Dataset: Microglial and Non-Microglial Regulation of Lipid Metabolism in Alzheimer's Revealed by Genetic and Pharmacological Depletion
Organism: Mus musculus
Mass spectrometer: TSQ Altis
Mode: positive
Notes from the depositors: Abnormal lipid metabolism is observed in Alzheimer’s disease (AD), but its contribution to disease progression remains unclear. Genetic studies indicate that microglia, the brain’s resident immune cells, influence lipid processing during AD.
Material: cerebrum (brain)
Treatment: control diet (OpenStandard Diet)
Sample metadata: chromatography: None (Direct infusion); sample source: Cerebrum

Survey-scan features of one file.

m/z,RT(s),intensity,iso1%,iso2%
641.5,414,4.8e4,-,-
852.5,414,4.8e4,-,-
672.0,414,4.8e4,-,-
863.0,414,4.7e4,78,-
637.8,414,4.4e4,-,-
836.3,414,3.8e4,-,-
633.4,414,3.5e4,-,-
690.8,414,3.4e4,-,-
931.7,414,3.4e4,-,-
826.3,414,3.2e4,-,-
945.4,414,2.8e4,-,-
884.0,414,2.8e4,-,-
756.1,415,2.1e5,-,-
850.6,415,1.3e5,-,-
961.7,415,6.0e4,56,-
917.7,415,5.0e4,-,-
712.0,415,4.2e4,-,-
881.6,415,3.7e4,-,-
990.3,415,3.7e4,-,-
649.8,415,3.1e4,-,-
636.4,415,2.6e4,-,-
697.5,416,2.2e5,-,-
866.5,416,1.1e5,-,-
865.4,416,9.8e4,-,-
949.7,416,6.5e4,-,-
773.5,416,6.3e4,-,-
650.6,416,4.0e4,-,-
672.5,417,1.4e5,43,-
674.1,417,1.3e5,-,-
671.5,417,9.6e4,-,-
811.5,417,8.9e4,-,-
670.5,417,7.6e4,-,-
858.8,417,7.5e4,-,-
860.8,417,7.3e4,76,-
744.4,417,5.5e4,-,-
902.5,417,4.5e4,-,-
675.8,417,4.3e4,-,-
656.2,417,4.2e4,-,-
988.5,417,4.1e4,49,-
901.4,417,3.9e4,-,-
614.4,417,3.6e4,-,-
714.8,417,3.2e4,-,-
635.5,417,2.9e4,-,-
973.5,417,2.5e4,-,-
821.5,418,6.8e4,-,-
810.8,418,5.1e4,-,-
937.1,418,5.0e4,-,-
609.1,418,4.7e4,-,-
944.8,418,4.6e4,-,-
857.8,418,3.6e4,-,-
621.5,418,1.3e5,-,-
